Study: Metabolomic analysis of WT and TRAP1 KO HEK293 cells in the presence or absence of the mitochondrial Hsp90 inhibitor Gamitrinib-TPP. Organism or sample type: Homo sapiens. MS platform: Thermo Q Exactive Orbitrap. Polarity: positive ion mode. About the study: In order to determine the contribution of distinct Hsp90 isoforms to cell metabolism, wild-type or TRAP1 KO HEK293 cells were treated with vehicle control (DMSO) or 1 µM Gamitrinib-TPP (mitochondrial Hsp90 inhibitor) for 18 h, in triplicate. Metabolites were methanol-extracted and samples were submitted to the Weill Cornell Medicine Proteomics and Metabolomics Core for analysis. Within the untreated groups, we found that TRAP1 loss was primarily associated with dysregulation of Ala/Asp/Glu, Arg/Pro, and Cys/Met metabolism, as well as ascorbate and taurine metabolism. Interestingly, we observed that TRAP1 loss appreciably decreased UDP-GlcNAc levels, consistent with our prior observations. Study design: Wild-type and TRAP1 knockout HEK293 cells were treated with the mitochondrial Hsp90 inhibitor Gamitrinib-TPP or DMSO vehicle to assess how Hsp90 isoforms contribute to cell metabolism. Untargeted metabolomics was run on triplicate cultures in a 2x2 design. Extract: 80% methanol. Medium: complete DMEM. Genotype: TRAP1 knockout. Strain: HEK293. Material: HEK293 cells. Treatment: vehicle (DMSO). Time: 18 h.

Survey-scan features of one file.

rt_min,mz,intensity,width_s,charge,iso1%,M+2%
20.81,98.975,1.6e4,7,-,-,-
20.81,156.150,1.5e4,7,-,-,-
20.81,202.180,1.5e4,7,-,-,-
20.81,206.077,1.5e4,12,-,-,-
20.83,142.948,2.4e5,8,-,-,-
20.83,83.060,6.2e4,12,-,-,-
20.83,269.976,4.1e4,22,-,-,-
20.83,274.932,3.3e4,11,-,-,-
20.83,262.907,3.2e4,12,-,-,-
20.83,126.016,2.2e4,11,-,-,-
20.83,158.922,2.1e4,17,-,-,-
20.83,99.055,2.0e4,8,-,-,-
20.83,240.925,1.7e4,18,-,-,-
20.85,102.055,2.4e5,14,1,5,-
20.85,145.097,6.9e4,32,1,7,-
20.85,118.050,2.9e4,18,-,-,-
20.85,104.034,1.9e4,15,-,-,-
20.92,297.082,1.1e5,14,-,-,-
20.92,223.064,8.4e4,14,-,-,-
20.92,179.093,5.4e4,12,1,7,-
20.92,173.006,3.4e4,18,-,-,-
20.92,178.109,3.2e4,15,1,12,-
20.92,133.061,3.1e4,18,-,-,-
20.92,137.082,3.1e4,18,-,-,-
20.92,140.032,2.9e4,14,-,-,-
20.92,161.082,2.9e4,15,-,-,-
20.92,151.024,2.7e4,18,-,-,-
20.92,149.082,2.6e4,11,-,-,-
20.92,168.050,2.4e4,19,-,-,-
20.92,298.082,1.7e4,15,-,-,-
20.94,215.158,4.2e4,5,-,-,-
20.94,327.008,1.9e4,10,-,-,-
20.94,329.005,1.7e4,19,-,-,-
20.99,101.096,3.6e4,8,-,-,-
20.99,87.092,3.3e4,19,-,-,-
20.99,101.071,2.9e4,16,-,-,-
20.99,76.039,2.5e4,7,-,-,-
20.99,90.055,1.9e4,7,-,-,-
20.99,75.055,1.8e4,19,-,-,-
20.99,117.066,1.7e4,18,-,-,-
21.01,74.096,3.9e4,7,-,-,-
21.01,84.044,2.8e4,18,-,-,-
21.01,102.091,2.2e4,7,-,-,-
21.01,128.118,2.0e4,25,-,-,-
21.01,120.066,1.9e4,10,-,-,-
21.01,74.060,1.8e4,7,-,-,-
21.03,85.076,7.6e4,4,-,-,-
21.03,126.103,2.3e4,23,-,-,-
21.10,347.954,3.0e4,22,1,24,18
21.15,85.076,2.8e4,6,-,-,-
21.20,74.096,2.4e4,4,-,-,-
21.22,102.055,2.0e5,5,1,5,-
21.22,147.076,9.5e4,11,-,-,-
21.22,104.071,4.6e4,5,-,-,-
21.22,83.060,3.6e4,5,-,-,-
21.22,87.092,3.2e4,7,-,-,-
21.22,118.050,2.6e4,5,-,-,-
21.22,107.967,2.3e4,7,-,-,-
21.22,104.992,2.2e4,7,-,-,-
21.22,74.060,2.2e4,7,-,-,-
21.22,76.039,2.0e4,7,-,-,-
21.22,103.087,1.9e4,8,-,-,-
21.22,120.066,1.7e4,5,-,-,-
21.24,71.086,2.0e4,4,-,-,-
21.26,125.090,2.9e4,7,-,-,-
21.29,98.071,2.2e5,6,-,-,-
21.29,84.081,1.4e5,8,-,-,-
21.29,114.073,1.2e5,8,-,-,-
21.29,83.060,6.7e4,4,-,-,-
21.29,101.096,6.0e4,11,-,-,-
21.29,81.045,5.4e4,10,-,-,-
21.29,87.080,3.2e4,8,-,-,-
21.29,71.086,3.1e4,6,-,-,-
21.29,98.096,2.8e4,8,-,-,-
21.29,123.079,2.4e4,8,-,-,-
21.29,100.063,2.4e4,11,-,-,-
21.29,90.073,2.3e4,7,-,-,-
21.29,308.091,2.0e4,12,-,-,-
21.29,223.075,1.6e4,38,-,-,-
21.38,107.967,1.8e4,7,-,-,-
21.45,142.097,8.9e4,4,-,-,-
21.47,137.132,2.4e5,19,-,-,-
21.47,191.142,2.3e5,19,-,-,-
21.47,74.060,2.2e5,5,-,-,-
21.47,281.050,1.8e5,19,-,-,-
21.47,83.056,1.3e5,15,-,-,-
21.47,81.070,1.2e5,20,-,-,-
21.47,117.091,1.1e5,12,-,-,-
21.47,89.060,7.5e4,19,-,-,-
21.47,137.060,6.7e4,15,-,-,-
21.47,112.125,6.4e4,4,-,-,-
21.47,114.079,6.4e4,14,-,-,-
21.47,111.044,4.5e4,11,-,-,-
21.47,124.065,4.2e4,8,-,-,-
21.47,116.052,3.6e4,11,-,-,-
21.47,241.142,3.3e4,17,-,-,-
21.47,166.086,1.7e4,5,-,-,-
21.49,176.118,2.6e5,20,-,-,-
21.49,131.107,2.3e5,20,-,-,-
21.49,104.071,1.9e5,5,-,-,-
21.49,136.125,1.6e5,20,-,-,-
21.49,250.191,1.4e5,19,-,-,-
21.49,120.066,1.2e5,5,-,-,-
21.49,211.131,1.1e5,19,-,-,-
21.49,124.076,1.1e5,5,-,-,-
21.49,192.149,6.6e4,19,-,-,-
21.49,124.074,6.4e4,19,-,-,-
21.49,109.063,5.0e4,10,-,-,-
21.49,117.074,3.6e4,14,-,-,-
21.49,155.070,3.4e4,17,-,-,-
21.51,103.050,1.2e5,5,-,-,-
21.51,127.075,1.1e5,11,-,-,-
21.51,164.101,1.0e5,19,-,-,-
21.51,124.072,6.0e4,6,-,-,-
21.51,177.077,5.2e4,18,-,-,-
21.51,127.069,4.1e4,5,-,-,-
21.53,391.284,2.5e5,20,-,-,-
21.53,149.095,2.1e5,5,-,-,-
21.53,124.077,1.8e5,18,-,-,-
21.53,124.096,1.3e5,20,-,-,-
21.53,124.103,9.8e4,10,-,-,-
21.53,236.176,9.2e4,19,-,-,-
21.53,373.322,8.2e4,19,-,-,-
21.53,167.107,7.1e4,18,-,-,-
21.53,235.204,6.5e4,19,-,-,-
21.53,125.060,5.3e4,19,-,-,-
21.53,147.066,4.9e4,10,-,-,-
21.53,126.128,4.5e4,19,-,-,-
21.53,143.143,3.4e4,10,-,-,-
21.53,283.047,3.0e4,10,-,-,-
21.53,183.149,2.9e4,14,-,-,-
21.55,136.062,9.5e4,9,-,-,-
21.55,84.083,6.1e4,10,-,-,-
21.55,93.045,3.9e4,17,-,-,-
21.55,179.106,3.6e4,15,-,-,-
21.55,117.055,2.7e4,13,-,-,-
21.57,91.057,2.4e5,19,-,-,-
21.57,124.094,2.3e5,19,-,-,-
21.57,159.076,2.1e5,5,-,-,-
21.57,147.076,1.9e5,5,-,-,-
21.57,99.044,1.9e5,18,-,-,-
21.57,132.102,1.6e5,14,-,-,-
21.57,169.085,1.3e5,22,-,-,-
21.57,109.101,1.2e5,19,-,-,-
21.57,134.045,1.1e5,14,-,-,-
21.57,91.073,9.0e4,18,-,-,-
21.57,300.061,7.9e4,15,-,-,-
21.57,156.102,7.4e4,17,-,-,-
21.57,78.046,7.1e4,19,-,-,-
21.57,131.070,6.6e4,18,-,-,-
21.57,177.122,6.5e4,6,-,-,-
21.57,123.076,6.4e4,13,-,-,-
21.57,75.044,5.3e4,8,-,-,-
21.57,71.049,5.0e4,15,-,-,-
21.57,149.045,4.8e4,18,-,-,-
21.57,79.042,4.8e4,10,-,-,-
21.57,150.090,4.5e4,22,-,-,-
21.57,157.080,4.3e4,12,-,-,-
21.57,153.151,4.2e4,10,-,-,-
21.57,133.086,4.0e4,10,-,-,-
21.57,145.122,3.7e4,15,-,-,-
21.59,123.067,1.1e5,19,-,-,-
21.59,150.040,7.7e4,17,-,-,-
21.59,150.066,6.6e4,18,-,-,-
21.59,194.140,5.9e4,13,-,-,-
21.59,170.081,5.4e4,6,-,-,-
21.59,136.021,5.1e4,20,-,-,-
21.59,198.124,4.8e4,10,-,-,-
21.59,206.103,4.4e4,18,-,-,-
21.59,188.128,4.0e4,9,-,-,-
21.59,167.082,3.8e4,10,-,-,-
21.59,154.086,3.7e4,13,-,-,-
21.59,236.113,3.7e4,9,-,-,-
21.59,113.035,3.6e4,15,-,-,-
21.59,110.060,3.1e4,19,-,-,-
21.62,142.123,1.7e5,19,-,-,-
21.62,162.090,1.1e5,19,-,-,-
21.62,392.287,7.6e4,18,-,-,-
21.62,222.160,5.5e4,17,-,-,-
21.62,180.089,4.4e4,15,-,-,-
21.64,112.051,2.6e5,20,-,-,-
21.64,195.135,2.4e5,18,-,-,-
21.64,153.127,2.0e5,19,-,-,-
21.64,120.056,1.9e5,19,-,-,-
21.64,141.091,1.8e5,19,-,-,-
21.64,165.077,1.7e5,19,-,-,-
21.64,108.056,1.3e5,9,-,-,-
21.64,154.159,1.1e5,19,-,-,-
21.64,140.058,1.1e5,20,-,-,-
21.64,136.051,1.1e5,19,-,-,-
21.64,141.127,9.0e4,17,-,-,-
21.64,109.063,6.4e4,13,-,-,-
21.64,155.143,5.9e4,18,-,-,-
21.64,95.024,5.9e4,19,-,-,-
21.64,172.170,5.3e4,18,-,-,-
21.64,172.133,5.0e4,18,-,-,-
21.64,140.071,5.0e4,13,-,-,-
21.64,180.113,4.6e4,14,-,-,-
21.64,152.143,4.2e4,19,-,-,-
21.66,141.066,2.5e5,18,-,-,-
21.66,150.103,2.5e5,17,-,-,-
21.66,152.082,2.4e5,17,-,-,-
21.66,169.108,2.3e5,4,-,-,-
21.66,132.077,2.3e5,5,-,-,-
21.66,132.066,2.2e5,10,-,-,-
21.66,152.118,2.2e5,12,-,-,-
21.66,183.124,2.1e5,12,-,-,-
21.66,197.103,2.1e5,14,-,-,-
21.66,168.113,2.1e5,5,-,-,-
21.66,171.113,2.0e5,10,-,-,-
21.66,225.043,2.0e5,19,-,-,-
21.66,90.055,2.0e5,13,-,-,-
21.66,173.140,2.0e5,8,-,-,-
21.66,155.129,2.0e5,8,-,-,-
21.66,132.113,1.9e5,10,-,-,-
21.66,166.097,1.9e5,17,-,-,-
21.66,160.108,1.9e5,10,-,-,-
21.66,130.061,1.8e5,14,-,-,-
21.66,111.055,1.8e5,18,-,-,-
21.66,109.076,1.7e5,5,-,-,-
21.66,157.097,1.7e5,5,-,-,-
21.66,144.102,1.7e5,9,-,-,-
21.66,170.092,1.7e5,6,-,-,-
21.66,181.108,1.6e5,17,-,-,-
21.66,100.051,1.5e5,5,-,-,-
21.66,142.061,1.5e5,9,-,-,-
21.66,146.129,1.5e5,10,-,-,-
21.66,175.119,1.5e5,20,-,-,-
21.66,141.102,1.5e5,19,-,-,-
21.66,177.087,1.4e5,13,-,-,-
21.66,157.108,1.4e5,13,-,-,-
21.66,123.055,1.4e5,18,-,-,-
21.66,238.130,1.4e5,19,-,-,-
21.66,145.061,1.4e5,5,-,-,-
21.66,184.108,1.3e5,15,-,-,-
21.66,197.165,1.3e5,19,-,-,-
21.66,120.066,1.3e5,9,-,-,-
21.66,131.118,1.2e5,15,-,-,-
21.66,170.129,1.2e5,13,-,-,-
21.66,186.124,1.2e5,14,-,-,-
21.66,171.149,1.2e5,19,-,-,-
21.66,149.056,1.2e5,6,-,-,-
21.66,147.113,1.2e5,17,-,-,-
21.66,160.072,1.2e5,6,-,-,-
21.66,185.140,1.2e5,15,-,-,-
21.66,141.077,1.2e5,12,-,-,-
21.66,172.072,1.1e5,12,-,-,-
21.66,159.113,1.1e5,15,-,-,-
21.66,149.023,1.1e5,19,-,-,-
21.66,248.059,1.1e5,19,-,-,-
21.66,70.065,1.1e5,9,-,-,-
21.66,190.108,1.1e5,18,-,-,-
21.66,171.088,1.0e5,4,-,-,-
21.66,174.087,1.0e5,13,-,-,-
21.66,144.065,1.0e5,15,-,-,-
21.66,157.122,1.0e5,18,-,-,-
21.66,169.122,9.2e4,17,-,-,-
21.66,143.093,9.1e4,10,-,-,-
21.66,188.103,9.0e4,12,-,-,-
21.66,175.098,8.9e4,17,-,-,-
21.66,218.139,8.9e4,18,-,-,-
21.66,186.087,8.8e4,15,-,-,-
21.66,156.150,8.4e4,10,-,-,-
21.66,215.158,8.4e4,19,-,-,-
21.66,195.124,8.4e4,12,-,-,-
21.66,183.088,8.2e4,12,-,-,-
21.66,104.034,8.2e4,18,-,-,-
21.66,264.090,8.1e4,8,-,-,-
21.66,127.048,8.1e4,10,-,-,-
21.66,185.103,8.0e4,17,-,-,-
21.66,301.058,7.9e4,19,-,-,-
21.66,131.045,7.8e4,17,-,-,-
21.66,174.124,7.7e4,13,-,-,-
21.66,127.098,7.7e4,12,-,-,-
21.66,129.055,7.6e4,19,-,-,-
21.66,143.118,7.6e4,10,-,-,-
21.66,207.032,7.5e4,19,-,-,-
21.66,171.095,7.5e4,19,-,-,-
21.66,192.124,7.4e4,14,-,-,-
21.66,182.092,7.4e4,13,-,-,-
21.66,177.113,7.3e4,9,-,-,-
21.66,180.124,7.2e4,13,-,-,-
21.66,172.145,7.1e4,12,-,-,-
21.66,148.108,6.7e4,10,-,-,-
21.66,182.129,6.5e4,10,-,-,-
21.66,168.077,6.4e4,17,-,-,-
21.66,154.061,6.4e4,12,-,-,-
21.66,131.053,6.3e4,19,-,-,-
21.66,170.154,6.2e4,18,-,-,-
21.66,200.103,6.1e4,15,-,-,-
21.66,140.107,5.8e4,18,-,-,-
21.66,96.044,5.7e4,12,-,-,-
21.66,79.021,5.3e4,5,-,-,-
21.66,195.088,4.6e4,10,-,-,-
21.66,198.087,4.5e4,12,-,-,-
21.66,169.159,4.4e4,14,-,-,-
21.66,148.073,4.4e4,17,-,-,-
21.66,164.082,4.0e4,14,-,-,-
21.68,130.159,2.4e5,20,-,-,-
21.68,127.075,1.5e5,8,-,-,-
21.68,172.108,1.3e5,13,-,-,-
21.68,157.061,1.3e5,8,-,-,-
21.68,127.050,1.2e5,15,-,-,-
21.68,259.190,1.1e5,20,-,-,-
21.68,133.097,9.3e4,13,-,-,-
21.68,135.066,8.1e4,18,-,-,-
21.68,125.107,7.3e4,10,-,-,-
21.68,209.140,7.1e4,8,-,-,-
21.68,161.056,6.3e4,13,-,-,-
21.68,193.109,6.0e4,12,-,-,-
21.68,140.033,5.5e4,15,-,-,-
21.68,139.050,5.1e4,12,-,-,-
21.68,152.045,4.6e4,8,-,-,-
21.70,125.095,1.1e5,20,-,-,-
21.70,229.227,8.0e4,19,-,-,-
21.70,198.136,7.6e4,19,-,-,-
21.70,136.076,5.5e4,15,-,-,-
21.70,167.143,4.3e4,17,-,-,-
21.70,183.102,3.3e4,15,-,-,-
21.70,153.066,2.9e4,9,-,-,-
21.72,239.114,1.8e5,20,-,-,-
21.72,136.083,1.7e5,20,-,-,-
21.72,135.117,1.2e5,19,-,-,-
21.72,151.112,1.2e5,18,-,-,-
21.72,150.079,5.5e4,13,-,-,-
21.72,185.190,4.2e4,17,-,-,-
21.72,147.079,3.5e4,14,-,-,-
21.74,180.096,2.5e5,19,-,-,-
21.74,149.095,2.4e5,13,-,-,-
21.74,152.106,2.3e5,20,-,-,-
21.74,163.133,2.3e5,20,-,-,-
21.74,134.071,2.1e5,20,-,-,-
21.74,97.101,2.1e5,23,-,-,-
21.74,132.084,2.0e5,18,-,-,-
21.74,82.065,2.0e5,19,-,-,-
21.74,97.040,1.9e5,19,-,-,-
21.74,111.066,1.8e5,20,-,-,-
21.74,114.055,1.8e5,17,-,-,-
21.74,115.095,1.7e5,20,-,-,-
21.74,188.092,1.6e5,19,-,-,-
21.74,203.103,1.6e5,13,-,-,-
21.74,148.087,1.4e5,19,-,-,-
21.74,155.082,1.4e5,4,-,-,-
21.74,162.085,1.4e5,20,-,-,-
21.74,146.081,1.4e5,8,-,-,-
21.74,185.092,1.3e5,6,-,-,-
21.74,173.092,1.3e5,13,-,-,-
21.74,175.071,1.3e5,15,-,-,-
21.74,176.093,1.3e5,18,-,-,-
21.74,171.076,1.2e5,4,-,-,-
21.74,169.072,1.2e5,18,-,-,-
21.74,121.064,1.2e5,19,-,-,-
21.74,155.118,1.1e5,19,-,-,-
21.74,190.071,1.1e5,8,-,-,-
21.74,220.119,1.0e5,18,-,-,-
21.74,113.133,9.6e4,18,-,-,-
21.74,219.135,9.6e4,21,-,-,-
21.74,234.196,9.2e4,19,-,-,-
21.74,113.060,9.0e4,19,-,-,-
21.74,95.085,8.7e4,19,-,-,-
21.74,171.138,8.2e4,17,-,-,-
21.74,221.103,8.1e4,18,-,-,-
21.74,158.081,7.8e4,18,-,-,-
21.74,157.086,7.8e4,19,-,-,-
21.74,199.169,7.6e4,19,-,-,-
21.74,183.174,7.4e4,15,-,-,-
21.74,142.050,6.8e4,6,-,-,-
21.74,160.097,6.6e4,15,-,-,-
21.74,73.040,6.6e4,8,-,-,-
21.74,156.138,6.3e4,19,-,-,-
21.74,114.079,6.2e4,5,-,-,-
21.74,144.138,5.7e4,14,-,-,-
21.74,239.150,5.5e4,9,-,-,-
25.20,84.078,2.1e5,7,-,-,-
